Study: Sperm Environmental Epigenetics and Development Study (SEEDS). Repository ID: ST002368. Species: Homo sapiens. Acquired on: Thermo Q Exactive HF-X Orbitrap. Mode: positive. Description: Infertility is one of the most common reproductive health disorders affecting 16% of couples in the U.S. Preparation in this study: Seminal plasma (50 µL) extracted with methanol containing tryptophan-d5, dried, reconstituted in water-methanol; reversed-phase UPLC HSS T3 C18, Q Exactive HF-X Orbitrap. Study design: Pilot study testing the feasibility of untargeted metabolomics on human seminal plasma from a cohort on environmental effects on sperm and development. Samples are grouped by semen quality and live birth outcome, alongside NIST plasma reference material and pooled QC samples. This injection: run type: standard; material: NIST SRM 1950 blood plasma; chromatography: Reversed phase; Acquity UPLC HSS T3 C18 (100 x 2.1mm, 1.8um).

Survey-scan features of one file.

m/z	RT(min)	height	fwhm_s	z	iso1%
233.078	12.40	2.2e5	22	-	-
235.167	12.43	4.3e5	25	-	-
181.159	12.43	3.4e5	9	-	-
98.060	12.43	2.0e5	14	-	-
263.125	12.45	7.9e6	5	-	-
181.122	12.45	4.4e6	5	-	-
91.956	12.45	1.8e5	23	-	-
210.019	12.48	2.5e5	65	-	-
141.091	12.48	2.5e5	12	-	-
299.183	12.50	2.3e6	5	-	-
171.138	12.50	6.6e5	8	-	-
277.141	12.50	6.3e5	14	-	-
207.136	12.56	8.0e5	6	-	-
277.072	12.56	5.6e5	37	-	-
132.066	12.56	2.4e5	19	-	-
219.138	12.58	2.0e6	6	-	-
213.148	12.58	4.7e5	9	-	-
131.980	12.58	2.7e5	17	-	-
110.060	12.58	2.2e5	8	-	-
237.146	12.61	7.0e6	6	-	-
127.112	12.61	1.1e6	8	-	-
309.203	12.61	9.2e5	9	-	-
235.130	12.61	8.1e5	8	-	-
223.167	12.61	7.6e5	8	-	-
277.180	12.63	8.8e6	6	-	-
244.263	12.63	5.1e6	6	-	-
123.003	12.63	3.2e5	407	-	-
137.096	12.63	3.1e5	39	-	-
153.044	12.63	2.4e5	13	-	-
159.013	12.63	2.4e5	42	-	-
258.988	12.63	2.3e5	26	-	-
331.248	12.66	3.4e6	5	-	-
313.237	12.66	1.9e6	11	-	-
296.220	12.66	5.8e5	9	-	-
307.188	12.66	5.3e5	11	-	-
145.050	12.66	4.6e5	28	-	-
167.106	12.66	4.1e5	17	-	-
147.117	12.66	3.6e5	11	-	-
137.066	12.66	2.7e5	37	-	-
103.007	12.69	4.3e6	364	-	-
249.146	12.69	3.2e6	6	-	-
414.300	12.69	2.6e6	5	-	-
227.164	12.69	1.0e6	8	-	-
233.043	12.69	5.0e5	226	-	-
211.130	12.69	3.7e5	11	-	-
178.010	12.69	3.2e5	239	-	-
149.060	12.71	2.8e6	4	-	-
227.201	12.71	1.4e6	9	-	-
105.070	12.71	2.7e5	25	-	-
337.004	12.71	2.4e5	12	-	-
129.030	12.74	7.7e6	120	-	-
253.141	12.74	2.7e6	4	-	-
255.157	12.74	1.7e6	8	-	-
143.107	12.74	1.1e6	8	-	-
159.117	12.74	8.6e5	8	-	-
119.987	12.74	6.7e5	398	-	-
255.970	12.74	3.5e5	168	-	-
142.949	12.74	2.8e5	107	-	-
158.013	12.74	2.2e5	40	-	-
136.004	12.76	3.2e6	398	-	-
221.117	12.76	8.1e5	8	-	-
209.033	12.76	5.9e5	274	-	-
164.989	12.76	4.5e5	73	-	-
163.075	12.76	3.2e5	28	-	-
110.060	12.76	2.7e5	18	-	-
154.123	12.76	2.4e5	32	-	-
308.126	12.79	5.0e6	5	-	-
209.154	12.79	2.2e6	6	-	-
231.135	12.79	6.7e5	17	-	-
190.977	12.79	2.4e5	18	-	-
140.953	12.81	4.3e5	483	-	-
149.003	12.81	3.4e5	18	-	-
203.993	12.81	2.5e5	165	-	-
142.086	12.81	2.4e5	26	-	-
167.106	12.81	2.2e5	14	-	-
113.096	12.81	2.1e5	26	-	-
141.127	12.81	2.0e5	9	-	-
244.263	12.84	5.6e6	6	-	-
187.971	12.84	4.0e5	273	-	-
107.049	12.86	2.8e5	15	-	-
134.997	12.89	7.0e6	12	-	-
267.157	12.89	1.1e6	12	-	-
304.284	12.89	8.5e5	5	-	-
87.972	12.89	2.5e5	9	-	-
187.064	12.89	2.3e5	36	-	-
174.128	12.89	2.3e5	18	-	-
213.185	12.89	2.1e5	17	-	-
180.028	12.92	8.7e5	344	-	-
131.980	12.92	2.6e5	31	-	-
294.920	12.92	2.4e5	17	-	-
146.118	12.92	2.3e5	39	-	-
199.058	12.92	2.1e5	17	-	-
187.982	12.92	1.9e5	6	-	-
209.154	12.94	5.2e5	6	-	-
264.193	12.94	4.2e5	6	-	-
263.162	12.94	3.4e5	39	-	-
91.956	12.94	2.2e5	21	-	-
138.990	12.97	2.7e5	22	-	-
188.979	12.97	2.4e5	6	-	-
134.038	12.97	2.4e5	25	-	-
